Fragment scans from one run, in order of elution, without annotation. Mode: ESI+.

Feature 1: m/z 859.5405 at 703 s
• 859.541 [100]
• 494.564 [22]
• 857.534 [17]
• 792.659 [17]
• 495.571 [16]
• 814.640 [15]
• 226.952 [15]
• 369.311 [14]
• 637.481 [13]
• 857.648 [12]
• 368.304 [11]
• 239.163 [11]
• 788.865 [10]
• 123.940 [10]
• 856.062 [10]
• 447.215 [9]
• 323.204 [9]
• 284.176 [9]
• 789.430 [9]
• 184.891 [8]
• 334.180 [8]
• 794.673 [8]

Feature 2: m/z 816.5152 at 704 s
• 816.519 [100]
• 753.542 [71]
• 813.473 [48]
• 812.475 [46]
• 226.946 [43]
• 313.268 [36]
• 591.491 [36]
• 497.296 [34]
• 814.678 [27]
• 294.945 [27]
• 752.466 [27]
• 754.545 [26]
• 813.749 [24]
• 308.672 [24]
• 385.303 [24]
• 430.914 [24]
• 327.886 [23]
• 156.071 [23]
• 591.527 [23]
• 613.333 [23]
• 304.163 [22]
• 610.557 [22]

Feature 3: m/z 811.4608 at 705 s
• 811.459 [100]
• 583.251 [22]
• 555.215 [16]
• 226.949 [15]
• 605.904 [12]
• 809.618 [8]
• 265.963 [8]
• 329.020 [7]
• 584.249 [6]
• 807.635 [6]
• 808.453 [6]
• 807.498 [5]
• 469.913 [5]
• 526.141 [5]
• 202.991 [5]
• 530.015 [5]
• 495.576 [5]
• 776.519 [5]
• 523.592 [5]
• 534.238 [5]
• 808.246 [5]
• 80.085 [5]

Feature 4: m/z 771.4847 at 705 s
• 771.485 [100]
• 362.927 [15]
• 430.908 [14]
• 226.950 [14]
• 769.478 [11]
• 634.862 [11]
• 498.894 [9]
• 566.891 [9]
• 158.961 [9]
• 188.120 [8]
• 159.971 [7]
• 769.433 [6]
• 495.581 [6]
• 595.251 [6]
• 197.080 [6]
• 615.420 [6]
• 291.282 [5]
• 325.067 [5]
• 132.982 [5]
• 557.234 [5]
• 685.350 [5]
• 768.613 [5]

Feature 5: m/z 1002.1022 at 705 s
• 494.565 [100]
• 495.564 [43]
• 226.948 [11]
• 702.866 [9]
• 770.848 [9]
• 430.915 [7]
• 173.133 [7]
• 433.267 [6]
• 253.050 [6]
• 728.779 [6]
• 209.131 [6]
• 970.622 [6]
• 496.564 [6]
• 133.095 [5]
• 508.571 [5]
• 565.468 [5]
• 408.895 [5]
• 974.036 [5]
• 388.863 [5]
• 455.312 [5]
• 494.660 [5]
• 506.576 [5]

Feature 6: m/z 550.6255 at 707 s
• 508.543 [100]
• 550.626 [42]
• 509.544 [30]
• 481.258 [10]
• 284.290 [9]
• 256.258 [7]
• 482.275 [5]
• 198.079 [4]
• 140.042 [4]
• 130.127 [4]
• 508.415 [4]
• 221.113 [4]
• 517.299 [4]
• 518.853 [4]
• 493.558 [3]
• 283.318 [3]
• 298.257 [3]
• 510.544 [3]
• 271.148 [3]
• 498.527 [3]
• 88.032 [3]
• 464.509 [3]

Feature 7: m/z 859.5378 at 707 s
• 859.541 [100]
• 662.529 [24]
• 792.666 [23]
• 369.318 [16]
• 634.858 [14]
• 857.524 [13]
• 663.535 [12]
• 857.674 [12]
• 620.512 [12]
• 774.674 [12]
• 637.467 [11]
• 495.570 [11]
• 265.136 [11]
• 855.645 [11]
• 349.231 [10]
• 188.104 [10]
• 226.951 [10]
• 599.231 [10]
• 441.291 [9]
• 815.641 [9]
• 321.135 [9]
• 536.394 [9]

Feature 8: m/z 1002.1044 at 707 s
• 494.564 [100]
• 495.566 [45]
• 997.658 [10]
• 522.590 [8]
• 496.563 [8]
• 762.491 [7]
• 362.931 [7]
• 282.086 [7]
• 199.999 [6]
• 999.675 [6]
• 770.867 [6]
• 431.914 [6]
• 923.470 [6]
• 226.952 [6]
• 702.917 [6]
• 998.631 [5]
• 955.687 [5]
• 998.231 [5]
• 999.180 [5]
• 572.466 [5]
• 605.257 [5]
• 813.449 [5]

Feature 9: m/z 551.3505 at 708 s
• 508.545 [100]
• 509.548 [35]
• 551.353 [30]
• 481.266 [8]
• 510.551 [7]
• 548.589 [6]
• 492.559 [5]
• 482.258 [5]
• 549.299 [5]
• 254.153 [4]
• 548.373 [4]
• 534.566 [4]
• 277.184 [4]
• 549.404 [3]
• 512.499 [3]
• 282.321 [3]
• 270.279 [3]
• 298.310 [3]
• 326.379 [3]
• 511.357 [3]
• 226.943 [3]
• 231.133 [3]

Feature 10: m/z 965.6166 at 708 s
• 965.618 [100]
• 455.279 [19]
• 455.311 [17]
• 494.566 [16]
• 963.650 [15]
• 685.364 [13]
• 709.374 [13]
• 287.126 [13]
• 659.361 [13]
• 962.841 [13]
• 495.573 [12]
• 607.292 [11]
• 827.669 [11]
• 887.478 [11]
• 209.042 [11]
• 498.884 [11]
• 645.297 [11]
• 244.163 [10]
• 231.133 [10]
• 297.090 [10]
• 726.580 [10]
• 543.480 [9]

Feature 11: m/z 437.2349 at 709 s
• 437.235 [100]
• 252.881 [12]
• 349.186 [8]
• 221.093 [5]
• 243.290 [5]
• 435.229 [5]
• 149.031 [5]
• 434.271 [5]
• 184.888 [5]
• 186.883 [5]
• 329.199 [5]
• 394.399 [5]
• 378.892 [4]
• 221.122 [4]
• 394.215 [4]
• 257.872 [4]
• 434.387 [4]
• 242.275 [4]
• 265.954 [4]
• 435.181 [4]
• 395.356 [4]
• 435.281 [3]

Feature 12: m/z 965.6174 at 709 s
• 965.615 [100]
• 963.718 [20]
• 943.629 [12]
• 455.319 [11]
• 885.510 [11]
• 523.581 [10]
• 709.377 [10]
• 694.431 [9]
• 362.921 [9]
• 656.365 [9]
• 256.191 [9]
• 308.161 [9]
• 583.259 [9]
• 389.251 [9]
• 424.927 [9]
• 712.416 [9]
• 783.479 [9]
• 816.637 [9]
• 839.471 [9]
• 942.669 [9]
• 217.107 [8]
• 567.884 [8]

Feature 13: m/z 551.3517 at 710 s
• 508.544 [100]
• 551.356 [33]
• 509.549 [30]
• 256.265 [6]
• 254.286 [6]
• 513.501 [5]
• 482.266 [5]
• 481.257 [5]
• 503.250 [4]
• 284.287 [4]
• 534.562 [4]
• 549.436 [4]
• 418.925 [3]
• 270.144 [3]
• 179.961 [3]
• 492.555 [3]
• 186.089 [3]
• 483.281 [3]
• 509.668 [3]
• 199.122 [3]
• 313.322 [3]
• 547.263 [3]

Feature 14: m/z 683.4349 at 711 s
• 683.432 [100]
• 226.945 [12]
• 614.354 [11]
• 680.639 [9]
• 615.359 [8]
• 494.556 [7]
• 297.276 [6]
• 551.349 [6]
• 158.960 [6]
• 175.885 [6]
• 123.101 [6]
• 681.348 [6]
• 167.102 [6]
• 273.102 [6]
• 681.427 [5]
• 311.294 [5]
• 409.027 [5]
• 272.116 [5]
• 352.313 [5]
• 403.207 [5]
• 233.225 [5]
• 680.942 [5]

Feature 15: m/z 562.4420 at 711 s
• 562.439 [100]
• 226.951 [19]
• 362.919 [18]
• 430.907 [15]
• 559.316 [9]
• 559.555 [9]
• 158.963 [8]
• 345.150 [8]
• 282.279 [8]
• 437.315 [7]
• 325.048 [7]
• 245.068 [7]
• 284.296 [7]
• 501.405 [7]
• 515.313 [7]
• 529.331 [7]
• 559.383 [7]
• 187.078 [7]
• 497.207 [7]
• 282.329 [6]
• 529.816 [6]
• 519.450 [6]

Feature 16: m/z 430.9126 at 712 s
• 226.949 [100]
• 429.309 [31]
• 158.962 [22]
• 228.895 [13]
• 429.242 [13]
• 362.916 [11]
• 149.028 [10]
• 428.232 [10]
• 129.990 [10]
• 374.265 [10]
• 429.369 [10]
• 168.081 [9]
• 365.159 [9]
• 204.172 [8]
• 346.182 [8]
• 415.294 [8]
• 327.129 [8]
• 228.946 [8]
• 294.940 [8]
• 159.965 [7]
• 246.994 [7]
• 227.946 [7]

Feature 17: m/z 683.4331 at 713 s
• 683.429 [100]
• 173.074 [10]
• 613.340 [9]
• 681.540 [9]
• 226.948 [8]
• 597.322 [7]
• 614.317 [7]
• 681.437 [7]
• 659.139 [7]
• 377.207 [6]
• 269.963 [5]
• 345.020 [5]
• 681.639 [5]
• 439.201 [5]
• 309.276 [5]
• 381.241 [5]
• 433.212 [5]
• 680.496 [5]
• 345.202 [5]
• 544.856 [5]
• 544.916 [5]
• 681.329 [5]

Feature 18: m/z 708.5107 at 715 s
• 495.383 [100]
• 663.609 [56]
• 551.459 [48]
• 664.619 [26]
• 496.388 [26]
• 439.308 [25]
• 607.535 [24]
• 552.466 [18]
• 665.609 [18]
• 608.539 [14]
• 705.628 [14]
• 497.388 [14]
• 704.989 [12]
• 705.573 [11]
• 383.226 [10]
• 227.001 [10]
• 704.628 [9]
• 639.555 [9]
• 431.021 [8]
• 369.331 [8]
• 133.116 [7]
• 628.792 [7]

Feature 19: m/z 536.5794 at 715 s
• 227.003 [100]
• 533.992 [100]
• 508.666 [96]
• 453.890 [62]
• 227.184 [60]
• 431.171 [60]
• 534.465 [60]
• 504.497 [59]
• 533.483 [59]
• 198.019 [56]
• 130.020 [55]
• 389.130 [54]
• 307.269 [53]
• 469.458 [53]
• 499.026 [52]
• 534.598 [52]
• 363.008 [51]
• 262.240 [48]
• 342.316 [48]
• 465.468 [48]
• 244.194 [47]
• 265.230 [47]

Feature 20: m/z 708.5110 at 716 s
• 495.504 [100]
• 551.593 [58]
• 663.774 [52]
• 496.507 [31]
• 664.779 [29]
• 552.599 [23]
• 439.416 [19]
• 607.684 [18]
• 440.413 [8]
• 608.686 [7]
• 553.605 [7]
• 665.774 [5]
• 569.635 [5]
• 497.514 [5]
• 555.640 [3]
• 706.826 [3]
• 639.707 [3]
• 666.792 [2]
• 383.324 [2]
• 706.864 [2]
• 315.324 [2]
• 498.520 [2]

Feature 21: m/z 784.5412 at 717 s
• 122.154 [100]
• 227.060 [14]
• 563.731 [9]
• 123.157 [9]
• 782.935 [8]
• 781.909 [6]
• 125.164 [6]
• 755.417 [6]
• 271.287 [5]
• 551.597 [5]
• 782.898 [5]
• 439.992 [5]
• 780.951 [4]
• 305.116 [4]
• 682.818 [4]
• 249.124 [4]
• 378.366 [4]
• 122.103 [4]
• 516.019 [4]
• 715.985 [4]
• 431.122 [4]
• 494.806 [4]

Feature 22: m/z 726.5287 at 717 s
• 685.766 [100]
• 686.769 [47]
• 687.774 [11]

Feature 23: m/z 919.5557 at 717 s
• 257.223 [100]
• 261.255 [19]
• 832.953 [18]
• 258.225 [16]
• 833.949 [15]
• 227.057 [14]
• 685.764 [10]
• 903.967 [10]
• 875.988 [10]
• 259.205 [9]
• 565.533 [9]
• 859.955 [9]
• 477.503 [8]
• 815.941 [8]
• 917.043 [8]
• 916.160 [8]
• 901.983 [7]
• 877.005 [7]
• 902.982 [7]
• 521.506 [6]
• 321.084 [6]
• 811.847 [6]

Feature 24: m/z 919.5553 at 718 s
• 257.223 [100]
• 261.257 [23]
• 259.202 [23]
• 832.951 [15]
• 258.227 [11]
• 901.990 [10]
• 259.237 [10]
• 833.950 [10]
• 257.266 [9]
• 565.535 [7]
• 902.996 [7]
• 260.202 [6]
• 875.995 [6]
• 159.039 [5]
• 295.089 [5]
• 243.247 [5]
• 918.004 [5]
• 493.502 [5]
• 261.318 [5]
• 503.493 [5]
• 529.586 [5]
• 254.308 [5]

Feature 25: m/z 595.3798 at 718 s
• 159.038 [100]
• 525.543 [95]
• 553.714 [86]
• 227.060 [83]
• 555.704 [69]
• 363.100 [55]
• 593.689 [46]
• 496.816 [44]
• 554.717 [44]
• 141.118 [42]
• 530.860 [38]
• 227.234 [36]
• 537.467 [34]
• 593.546 [33]
• 495.849 [32]
• 301.256 [31]
• 492.800 [31]
• 527.557 [31]
• 576.850 [31]
• 155.141 [30]
• 172.173 [30]
• 270.312 [30]

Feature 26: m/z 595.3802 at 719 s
• 553.720 [100]
• 593.656 [62]
• 556.721 [61]
• 539.844 [58]
• 554.723 [54]
• 413.499 [50]
• 415.494 [48]
• 253.182 [44]
• 457.073 [43]
• 592.615 [42]
• 205.209 [41]
• 403.141 [41]
• 592.923 [41]
• 219.244 [40]
• 576.854 [40]
• 375.391 [39]
• 546.840 [39]
• 159.038 [38]
• 497.975 [38]
• 538.856 [38]
• 557.725 [38]
• 243.234 [37]

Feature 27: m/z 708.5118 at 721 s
• 663.778 [100]
• 495.508 [84]
• 551.596 [43]
• 664.780 [37]
• 496.512 [27]
• 439.416 [18]
• 607.687 [16]
• 552.601 [13]
• 665.784 [8]
• 608.691 [7]
• 440.419 [5]
• 497.515 [4]
• 383.327 [3]
• 553.608 [3]

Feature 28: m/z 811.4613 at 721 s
• 583.536 [100]
• 555.488 [78]
• 584.535 [39]
• 266.089 [33]
• 135.167 [28]
• 556.495 [24]
• 301.358 [23]
• 606.194 [20]
• 148.182 [18]
• 585.526 [18]
• 134.159 [16]
• 809.939 [15]
• 273.310 [14]
• 481.536 [14]
• 465.467 [13]
• 329.186 [13]
• 120.040 [12]
• 485.528 [11]
• 748.220 [11]
• 201.045 [11]
• 453.501 [10]
• 227.061 [10]

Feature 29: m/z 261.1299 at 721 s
• 147.172 [100]
• 255.730 [94]
• 136.010 [93]
• 140.030 [91]
• 259.289 [81]
• 200.929 [80]
• 113.094 [67]

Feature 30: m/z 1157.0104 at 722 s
• 494.806 [100]
• 495.810 [31]
• 496.811 [12]
• 227.061 [9]
• 431.123 [6]
• 1155.328 [4]
• 499.142 [4]
• 497.811 [4]
• 685.775 [3]
• 972.073 [3]
• 815.888 [3]
• 702.670 [3]
• 494.892 [3]
• 828.268 [3]
• 405.095 [3]
• 879.874 [3]
• 289.085 [3]
• 499.572 [3]
• 867.089 [3]
• 1153.833 [3]
• 879.916 [3]
• 159.042 [3]

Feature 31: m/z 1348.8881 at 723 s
• 685.773 [100]
• 686.775 [26]
• 431.129 [13]
• 901.858 [9]
• 491.118 [8]
• 943.003 [8]
• 687.784 [8]
• 434.890 [7]
• 227.061 [7]
• 686.401 [7]
• 473.123 [7]
• 886.074 [7]
• 713.350 [6]
• 771.240 [6]
• 1348.886 [6]
• 266.091 [6]
• 943.070 [6]
• 716.011 [6]
• 887.918 [6]
• 363.098 [6]
• 421.445 [6]
• 914.061 [6]

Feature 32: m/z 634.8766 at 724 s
• 363.102 [100]
• 227.060 [79]
• 159.042 [68]
• 431.123 [45]
• 632.720 [28]
• 499.141 [25]
• 569.596 [25]
• 253.011 [22]
• 165.052 [21]
• 632.866 [21]
• 160.042 [21]
• 365.273 [21]
• 169.074 [20]
• 199.197 [20]
• 631.424 [19]
• 295.075 [19]
• 408.499 [19]
• 447.513 [19]
• 375.368 [18]
• 287.279 [18]
• 569.400 [18]
• 357.327 [18]

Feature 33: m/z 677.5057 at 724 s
• 495.506 [100]
• 663.775 [96]
• 551.591 [36]
• 439.417 [27]
• 664.780 [27]
• 440.416 [17]
• 607.691 [15]
• 496.508 [14]
• 266.093 [12]
• 613.636 [12]
• 675.779 [8]
• 590.759 [7]
• 383.318 [7]
• 608.686 [6]
• 431.131 [6]
• 675.740 [6]
• 552.674 [5]
• 436.484 [5]
• 130.051 [5]
• 201.050 [5]
• 645.772 [5]
• 456.928 [5]

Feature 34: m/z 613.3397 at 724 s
• 136.178 [100]
• 609.973 [77]
• 257.221 [76]
• 596.853 [57]
• 133.049 [56]
• 373.442 [55]
• 520.805 [52]
• 569.756 [52]
• 408.378 [51]
• 565.866 [50]
• 271.104 [49]
• 577.652 [49]
• 610.918 [48]
• 611.606 [46]
• 274.326 [45]
• 508.779 [45]
• 610.952 [45]
• 111.093 [44]
• 610.702 [44]
• 611.713 [44]
• 494.808 [43]
• 529.297 [43]

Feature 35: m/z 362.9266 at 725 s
• 159.039 [100]
• 361.419 [96]
• 227.061 [72]
• 361.325 [27]
• 162.108 [10]
• 218.101 [10]
• 360.325 [10]
• 58.027 [9]
• 186.008 [9]
• 228.065 [9]
• 294.189 [8]
• 199.095 [8]
• 298.037 [8]
• 91.019 [7]
• 157.061 [7]
• 107.037 [7]
• 103.000 [7]
• 105.018 [7]
• 298.360 [7]
• 288.254 [7]
• 357.412 [7]
• 360.279 [7]

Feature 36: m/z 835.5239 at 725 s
• 173.161 [100]
• 227.060 [30]
• 174.164 [15]
• 363.105 [13]
• 431.114 [11]
• 567.166 [9]
• 703.206 [9]
• 159.037 [8]
• 771.861 [8]
• 361.427 [7]
• 583.544 [7]
• 685.761 [7]
• 635.194 [6]
• 701.843 [6]
• 175.208 [6]
• 507.561 [6]
• 704.196 [5]
• 176.228 [5]
• 671.380 [5]
• 772.858 [5]
• 174.211 [5]
• 329.196 [5]

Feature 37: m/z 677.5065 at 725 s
• 663.775 [100]
• 495.503 [82]
• 551.594 [47]
• 664.778 [38]
• 383.320 [23]
• 590.761 [23]
• 439.411 [22]
• 607.685 [21]
• 613.632 [21]
• 435.490 [19]
• 675.691 [16]
• 413.280 [16]
• 497.519 [15]
• 552.594 [15]
• 645.770 [13]
• 661.765 [13]
• 436.508 [13]
• 495.590 [13]
• 551.494 [13]
• 306.367 [13]
• 495.816 [13]
• 673.898 [13]

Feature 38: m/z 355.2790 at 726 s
• 288.258 [100]
• 353.400 [67]
• 217.027 [63]
• 184.970 [60]
• 187.149 [58]

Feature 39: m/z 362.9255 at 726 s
• 159.039 [100]
• 227.061 [83]
• 361.417 [64]
• 361.319 [22]
• 361.379 [13]
• 160.046 [9]
• 297.243 [9]
• 293.346 [8]
• 249.259 [8]
• 361.285 [7]
• 184.975 [7]
• 198.088 [6]
• 159.106 [6]
• 360.301 [6]
• 360.343 [6]
• 316.934 [6]
• 205.180 [6]
• 228.063 [6]
• 294.107 [6]
• 349.724 [6]
• 303.290 [6]
• 118.921 [6]

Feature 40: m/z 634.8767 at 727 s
• 227.061 [100]
• 363.100 [79]
• 159.037 [42]
• 431.119 [42]
• 499.142 [22]
• 569.583 [18]
• 601.974 [16]
• 303.330 [16]
• 479.371 [16]
• 632.688 [16]
• 329.822 [15]
• 429.462 [15]
• 631.672 [15]
• 165.136 [14]
• 301.221 [14]
• 277.347 [13]
• 323.321 [13]
• 470.171 [13]
• 528.137 [13]
• 166.176 [13]
• 555.663 [13]
• 620.964 [13]

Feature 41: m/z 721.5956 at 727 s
• 685.767 [100]
• 437.533 [21]
• 686.771 [14]
• 438.535 [12]
• 363.098 [12]
• 719.163 [10]
• 578.831 [10]
• 657.694 [9]
• 719.724 [7]
• 686.970 [6]
• 310.124 [6]
• 685.630 [6]
• 363.129 [6]
• 202.174 [5]
• 448.143 [5]
• 235.252 [5]
• 266.099 [5]
• 495.798 [5]
• 639.381 [5]
• 293.323 [5]
• 495.696 [5]
• 374.399 [5]

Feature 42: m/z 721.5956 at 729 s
• 685.766 [100]
• 437.531 [29]
• 438.539 [13]
• 719.162 [11]
• 686.773 [9]
• 657.667 [9]
• 431.121 [9]
• 579.835 [8]
• 719.867 [7]
• 175.216 [6]
• 353.259 [6]
• 322.362 [6]
• 655.138 [5]
• 453.707 [5]
• 717.853 [5]
• 147.143 [5]
• 718.716 [5]
• 718.938 [5]
• 221.247 [5]
• 378.037 [5]
• 468.390 [5]
• 494.798 [5]

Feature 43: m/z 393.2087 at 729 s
• 159.000 [100]
• 391.296 [52]
• 227.002 [43]
• 245.128 [41]
• 254.310 [40]
• 360.370 [40]
• 223.217 [38]
• 374.402 [38]
• 391.372 [38]
• 268.205 [37]
• 390.352 [37]
• 151.140 [36]
• 192.052 [36]
• 253.077 [36]
• 338.771 [35]
• 187.056 [33]
• 331.317 [33]

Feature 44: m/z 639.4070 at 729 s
• 636.658 [100]
• 569.452 [76]
• 184.933 [74]
• 570.438 [74]
• 637.557 [71]
• 162.097 [60]
• 295.270 [60]
• 266.029 [56]
• 263.188 [53]
• 122.129 [51]
• 218.964 [51]
• 245.237 [51]
• 637.352 [51]
• 639.414 [51]
• 455.435 [49]
• 487.044 [49]
• 501.025 [49]
• 606.056 [49]
• 273.199 [48]
• 495.684 [48]
• 216.995 [47]
• 571.467 [47]

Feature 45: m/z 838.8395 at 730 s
• 227.004 [100]
• 583.393 [84]
• 567.025 [57]
• 363.012 [43]
• 431.016 [30]
• 703.024 [30]
• 584.391 [29]
• 295.008 [23]
• 811.661 [21]
• 211.089 [20]
• 836.717 [19]
• 835.673 [19]
• 218.143 [18]
• 361.326 [17]
• 823.985 [17]
• 523.592 [16]
• 346.309 [16]
• 772.701 [16]
• 329.110 [16]
• 352.317 [16]
• 454.548 [16]
• 535.398 [16]

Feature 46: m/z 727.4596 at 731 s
• 685.434 [100]
• 727.460 [94]
• 686.436 [64]
• 687.441 [17]
• 725.531 [14]
• 657.373 [11]
• 158.963 [11]
• 706.813 [9]
• 226.950 [9]
• 430.914 [8]
• 661.353 [8]
• 725.358 [7]
• 604.393 [7]
• 415.345 [7]
• 171.060 [6]
• 524.514 [6]
• 124.107 [6]
• 725.448 [6]
• 385.261 [6]
• 707.819 [6]
• 725.015 [6]
• 725.492 [6]

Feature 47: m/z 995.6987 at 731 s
• 995.703 [100]
• 226.949 [14]
• 992.788 [12]
• 158.963 [10]
• 992.630 [8]
• 991.775 [8]
• 507.393 [7]
• 906.824 [7]
• 117.093 [7]
• 569.091 [7]
• 993.579 [7]
• 256.210 [7]
• 839.508 [7]
• 592.861 [6]
• 410.758 [6]
• 991.608 [6]
• 362.945 [6]
• 134.112 [6]
• 549.483 [6]
• 499.934 [6]
• 547.250 [6]
• 713.560 [6]

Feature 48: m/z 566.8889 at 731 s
• 226.949 [100]
• 362.926 [91]
• 158.965 [89]
• 430.914 [69]
• 565.372 [56]
• 522.555 [45]
• 523.568 [44]
• 294.937 [41]
• 564.620 [32]
• 312.254 [31]
• 282.313 [27]
• 344.277 [27]
• 520.579 [27]
• 326.273 [26]
• 564.572 [24]
• 240.276 [23]
• 363.949 [22]
• 297.148 [22]
• 492.463 [21]
• 162.053 [20]
• 546.580 [20]
• 159.119 [19]

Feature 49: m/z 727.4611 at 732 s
• 685.432 [100]
• 727.458 [82]
• 686.438 [49]
• 226.952 [13]
• 725.537 [13]
• 723.478 [10]
• 687.456 [10]
• 123.122 [9]
• 725.500 [9]
• 707.120 [8]
• 685.592 [8]
• 723.437 [8]
• 707.168 [7]
• 122.096 [6]
• 685.102 [6]
• 657.359 [6]
• 724.482 [6]
• 123.094 [6]
• 723.579 [6]
• 349.180 [5]
• 703.409 [5]
• 227.955 [5]

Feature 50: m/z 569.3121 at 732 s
• 569.316 [100]
• 362.926 [48]
• 158.961 [34]
• 522.563 [20]
• 226.950 [17]
• 430.916 [13]
• 312.249 [12]
• 326.264 [11]
• 523.563 [11]
• 227.953 [10]
• 540.362 [10]
• 296.942 [9]
• 567.430 [9]
• 567.318 [8]
• 254.277 [8]
• 376.267 [7]
• 503.295 [7]
• 566.363 [7]
• 120.982 [7]
• 271.282 [7]
• 284.321 [7]
• 436.943 [7]

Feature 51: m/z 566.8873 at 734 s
• 226.951 [100]
• 158.963 [73]
• 362.925 [72]
• 565.359 [54]
• 265.954 [53]
• 430.914 [51]
• 522.557 [49]
• 564.616 [38]
• 294.938 [38]
• 523.558 [31]
• 520.572 [27]
• 565.208 [23]
• 536.247 [22]
• 551.508 [22]
• 129.984 [21]
• 305.157 [21]
• 461.260 [21]
• 483.193 [21]
• 282.146 [21]
• 221.126 [20]
• 254.273 [20]
• 284.223 [20]

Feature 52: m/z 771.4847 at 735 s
• 771.483 [100]
• 226.951 [58]
• 430.912 [24]
• 498.904 [23]
• 158.963 [16]
• 494.557 [15]
• 768.620 [14]
• 108.079 [14]
• 705.547 [13]
• 566.888 [12]
• 768.539 [11]
• 634.874 [11]
• 401.943 [10]
• 402.406 [10]
• 702.877 [10]
• 310.202 [9]
• 768.168 [9]
• 363.921 [9]
• 469.327 [8]
• 768.736 [8]
• 150.124 [8]
• 768.999 [8]

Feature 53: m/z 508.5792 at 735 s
• 508.575 [100]
• 437.233 [20]
• 505.269 [18]
• 256.267 [17]
• 506.560 [15]
• 127.032 [15]
• 466.495 [13]
• 492.544 [13]
• 243.108 [12]
• 425.173 [12]
• 506.502 [12]
• 257.272 [11]
• 284.291 [11]
• 447.906 [11]
• 493.567 [11]
• 157.044 [10]
• 166.098 [10]
• 265.967 [10]
• 391.190 [10]
• 466.159 [10]
• 259.111 [10]
• 449.267 [10]

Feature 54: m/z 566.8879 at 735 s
• 226.950 [100]
• 522.565 [43]
• 362.930 [40]
• 158.965 [36]
• 565.345 [22]
• 564.661 [22]
• 565.386 [21]
• 284.293 [19]
• 431.913 [16]
• 181.105 [14]
• 447.224 [13]
• 227.952 [13]
• 530.822 [13]
• 162.940 [12]
• 348.105 [12]
• 564.616 [12]
• 325.670 [12]
• 510.580 [12]
• 529.309 [12]
• 565.277 [12]
• 523.558 [12]
• 312.243 [11]

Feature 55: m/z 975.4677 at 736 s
• 839.491 [100]
• 494.559 [30]
• 975.472 [27]
• 811.462 [22]
• 842.486 [20]
• 226.948 [19]
• 840.508 [19]
• 566.919 [18]
• 903.574 [18]
• 972.771 [17]
• 294.940 [13]
• 703.881 [13]
• 908.849 [13]
• 362.927 [12]
• 561.529 [12]
• 232.948 [11]
• 603.642 [11]
• 315.104 [11]
• 496.572 [11]
• 809.871 [11]
• 971.752 [11]
• 131.089 [10]

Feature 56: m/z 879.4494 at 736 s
• 811.457 [100]
• 879.445 [45]
• 812.462 [32]
• 813.458 [28]
• 583.246 [12]
• 584.261 [12]
• 217.105 [9]
• 555.215 [8]
• 522.596 [8]
• 814.468 [8]
• 624.379 [8]
• 815.469 [7]
• 815.509 [7]
• 361.259 [7]
• 265.965 [6]
• 877.528 [6]
• 226.956 [6]
• 257.102 [5]
• 270.978 [5]
• 401.941 [5]
• 273.169 [5]
• 606.908 [5]

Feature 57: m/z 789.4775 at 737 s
• 789.479 [100]
• 563.459 [63]
• 325.227 [22]
• 494.557 [20]
• 564.472 [17]
• 786.539 [15]
• 522.600 [15]
• 787.588 [15]
• 362.923 [13]
• 626.261 [11]
• 360.746 [11]
• 125.105 [11]
• 477.211 [11]
• 746.553 [10]
• 523.610 [10]
• 610.630 [10]
• 535.301 [10]
• 118.976 [10]
• 606.873 [10]
• 565.463 [9]
• 605.463 [9]
• 775.809 [9]

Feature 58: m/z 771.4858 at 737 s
• 771.484 [100]
• 226.953 [58]
• 498.895 [35]
• 430.913 [23]
• 634.884 [21]
• 769.609 [16]
• 108.078 [14]
• 362.924 [12]
• 122.094 [10]
• 566.882 [10]
• 453.228 [10]
• 768.645 [10]
• 572.279 [9]
• 341.158 [9]
• 435.482 [9]
• 437.145 [9]
• 624.275 [9]
• 357.243 [9]
• 324.220 [9]
• 499.905 [9]
• 315.153 [8]
• 703.281 [8]

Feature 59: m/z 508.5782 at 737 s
• 508.579 [100]
• 466.496 [12]
• 506.568 [12]
• 242.281 [10]
• 243.249 [10]
• 467.491 [7]
• 472.259 [6]
• 131.084 [5]
• 441.291 [5]
• 127.075 [5]
• 505.272 [5]
• 421.218 [5]
• 445.226 [5]
• 505.219 [5]
• 354.281 [5]
• 406.243 [5]
• 243.125 [4]
• 506.522 [4]
• 337.126 [4]
• 421.246 [4]
• 435.395 [4]
• 443.280 [4]

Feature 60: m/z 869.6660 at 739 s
• 869.661 [100]
• 226.949 [40]
• 430.909 [17]
• 867.796 [17]
• 455.296 [12]
• 566.888 [12]
• 233.192 [11]
• 297.971 [11]
• 150.136 [11]
• 867.726 [11]
• 361.268 [10]
• 139.108 [10]
• 522.608 [10]
• 265.956 [10]
• 272.081 [10]
• 498.917 [10]
• 592.269 [10]
• 441.299 [10]
• 634.889 [10]
• 589.384 [9]
• 257.073 [9]
• 588.451 [9]

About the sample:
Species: Cyanobacteria
Mass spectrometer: maXis
Preparation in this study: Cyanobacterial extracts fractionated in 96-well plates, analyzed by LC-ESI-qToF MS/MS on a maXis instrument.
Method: LC-ESI-qToF MS/MS, maXis
Title: Cyanobacteria
Accession: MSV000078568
